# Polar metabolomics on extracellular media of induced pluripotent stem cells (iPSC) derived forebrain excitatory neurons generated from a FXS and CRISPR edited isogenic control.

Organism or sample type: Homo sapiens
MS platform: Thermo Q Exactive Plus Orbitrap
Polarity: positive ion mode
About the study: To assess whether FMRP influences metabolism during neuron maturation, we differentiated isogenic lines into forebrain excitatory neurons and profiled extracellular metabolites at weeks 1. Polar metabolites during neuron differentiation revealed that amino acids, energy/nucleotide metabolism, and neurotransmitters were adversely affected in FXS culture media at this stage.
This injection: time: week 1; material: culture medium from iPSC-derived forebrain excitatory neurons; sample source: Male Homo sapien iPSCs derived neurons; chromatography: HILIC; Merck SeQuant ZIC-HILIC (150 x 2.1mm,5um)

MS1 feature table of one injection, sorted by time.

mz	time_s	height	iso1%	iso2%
234.206	148	1.0e5	-	-
510.136	148	9.7e4	-	-
212.128	148	9.5e4	-	-
169.134	148	8.0e4	-	-
200.128	148	7.7e4	-	-
210.113	148	7.4e4	-	-
240.171	148	5.5e4	-	-
176.107	148	4.5e4	-	-
563.222	149	3.3e5	27	-
283.112	149	2.2e5	-	-
261.130	149	1.0e5	-	-
180.102	149	1.0e5	-	-
320.135	149	9.6e4	-	-
235.080	149	8.2e4	-	-
140.107	149	7.4e4	-	-
248.078	149	6.8e4	-	-
405.199	149	6.4e4	-	-
139.988	149	4.9e4	-	-
232.154	149	4.3e4	-	-
120.066	149	3.6e4	-	-
113.108	151	4.7e5	9	-
83.061	151	3.9e5	-	-
145.134	151	2.5e5	-	-
155.118	151	1.4e5	-	-
118.091	151	8.8e4	-	-
118.083	151	8.0e4	-	-
84.045	151	6.3e4	-	-
132.121	151	6.3e4	-	-
206.154	151	5.0e4	-	-
105.111	151	4.6e4	-	-
160.133	151	4.4e4	-	-
187.108	151	3.7e4	-	-
109.076	152	2.9e5	-	-
217.104	152	9.6e4	-	-
182.092	152	9.5e4	-	-
220.083	152	9.2e4	-	-
265.112	152	9.1e4	-	-
228.123	152	8.6e4	-	-
212.106	152	8.3e4	-	-
122.081	152	7.1e4	-	-
224.092	152	6.8e4	-	-
197.128	152	6.4e4	-	-
281.106	152	5.9e4	-	-
142.123	152	5.8e4	-	-
230.139	152	5.8e4	-	-
170.081	152	5.7e4	-	-
215.094	152	5.7e4	-	-
181.097	152	5.5e4	-	-
176.093	152	5.5e4	-	-
236.164	152	5.5e4	-	-
633.171	154	2.1e5	-	-
214.099	154	1.1e5	-	-
118.082	154	9.1e4	-	-
131.126	154	7.0e4	-	-
100.040	154	5.1e4	-	-
234.124	154	5.1e4	-	-
156.981	154	4.9e4	-	-
133.097	154	4.5e4	-	-
400.137	155	2.3e5	-	-
144.048	155	1.3e5	-	-
96.081	155	9.2e4	-	-
167.118	155	7.2e4	-	-
131.082	155	5.2e4	-	-
198.124	155	4.7e4	-	-
400.080	157	4.5e5	-	-
170.165	157	1.1e5	-	-
152.057	157	9.3e4	-	-
400.184	157	9.2e4	-	-
353.207	157	7.9e4	-	-
75.056	157	6.9e4	-	-
196.080	157	6.5e4	-	-
162.113	157	6.3e4	-	-
208.181	157	6.2e4	-	-
137.107	157	6.0e4	-	-
149.096	157	5.7e4	-	-
96.064	157	5.4e4	-	-
132.081	157	4.9e4	-	-
220.061	157	4.5e4	-	-
821.177	158	3.9e5	39	-
99.056	158	3.4e5	-	-
160.076	158	2.9e5	17	-
192.138	158	2.5e5	16	-
159.113	158	2.0e5	-	-
158.118	158	1.9e5	-	-
478.079	158	1.6e5	-	-
186.124	158	1.4e5	-	-
302.103	158	8.4e4	-	-
173.071	158	6.4e4	-	-
399.845	158	5.2e4	-	-
158.081	158	5.2e4	-	-
115.089	158	4.9e4	-	-
190.134	158	4.3e4	-	-
100.024	159	2.1e5	-	-
212.084	161	1.1e5	-	-
274.165	161	6.5e4	-	-
157.989	161	4.0e4	-	-
185.092	161	3.9e4	-	-
117.074	162	5.7e4	-	-
173.129	162	4.1e4	-	-
209.128	164	7.4e4	-	-
281.125	164	5.7e4	-	-
360.127	165	1.9e5	-	-
130.098	165	8.0e4	-	-
416.374	165	4.8e4	-	-
132.089	165	4.1e4	-	-
208.104	165	3.9e4	-	-
330.059	167	3.0e5	-	-
129.102	167	1.8e5	-	-
206.094	167	1.8e5	-	-
222.116	167	1.6e5	-	-
137.071	167	9.0e4	-	-
438.057	167	8.5e4	-	-
180.113	167	8.1e4	-	-
183.149	167	7.0e4	-	-
174.055	167	7.0e4	-	-
168.102	167	6.0e4	-	-
170.129	167	5.5e4	-	-
192.124	167	5.4e4	-	-
232.119	167	5.0e4	-	-
221.114	167	4.4e4	-	-
254.175	167	4.4e4	-	-
125.071	168	3.0e5	-	-
128.082	168	1.9e5	-	-
303.123	168	1.5e5	-	-
373.099	168	1.2e5	-	-
151.061	168	6.5e4	-	-
89.060	168	5.7e4	-	-
150.091	168	5.5e4	-	-
151.073	168	4.5e4	-	-
102.055	168	4.4e4	-	-
151.098	170	2.5e5	-	-
137.082	170	2.5e5	-	-
148.087	170	2.0e5	-	-
242.284	170	1.6e5	-	-
76.076	170	1.5e5	-	-
110.097	170	1.1e5	-	-
118.091	170	9.4e4	-	-
249.134	170	9.2e4	-	-
103.087	170	6.5e4	-	-
137.107	170	6.3e4	-	-
156.102	170	6.1e4	-	-
197.103	170	5.2e4	-	-
184.108	170	4.7e4	-	-
180.077	170	3.7e4	-	-
206.114	171	2.2e5	-	-
139.123	171	1.9e5	-	-
221.074	171	4.7e4	-	-
131.126	171	4.6e4	-	-
164.107	171	4.5e4	-	-
175.087	172	2.3e5	-	-
198.080	172	1.7e5	-	-
340.152	172	1.7e5	-	-
213.160	172	1.1e5	-	-
182.190	172	9.6e4	-	-
232.083	172	8.4e4	-	-
89.071	172	7.6e4	-	-
318.077	172	6.9e4	-	-
105.111	172	6.4e4	-	-
87.100	172	5.1e4	-	-
71.049	172	4.5e4	-	-
135.053	172	4.0e4	-	-
154.053	174	2.5e5	-	-
147.055	174	6.6e4	-	-
167.154	174	6.2e4	-	-
160.133	174	5.7e4	-	-
158.060	174	5.5e4	-	-
127.098	174	5.0e4	-	-
823.182	174	4.7e4	-	-
124.040	174	3.9e4	-	-
843.159	175	2.7e5	-	-
216.066	175	1.9e5	-	-
204.066	175	1.6e5	-	-
232.040	175	1.4e5	-	-
178.131	175	1.0e5	-	-
102.067	175	8.9e4	-	-
234.185	175	8.6e4	-	-
206.139	175	6.9e4	-	-
162.112	175	6.7e4	-	-
175.144	175	6.3e4	-	-
132.056	175	6.2e4	-	-
154.123	175	6.0e4	-	-
135.092	175	5.8e4	-	-
236.164	175	5.7e4	-	-
187.098	175	5.4e4	-	-
139.988	175	3.3e4	-	-
224.105	177	2.0e5	-	-
145.097	177	1.2e5	-	-
206.117	177	9.6e4	-	-
165.102	177	7.9e4	-	-
259.190	177	7.7e4	-	-
185.128	177	7.6e4	-	-
149.060	177	5.9e4	-	-
192.077	177	4.3e4	-	-
444.066	178	1.7e5	-	-
99.092	178	1.6e5	-	-
112.112	178	1.4e5	-	-
110.060	178	1.2e5	-	-
153.102	178	9.8e4	-	-
188.093	178	9.4e4	-	-
84.056	178	9.1e4	-	-
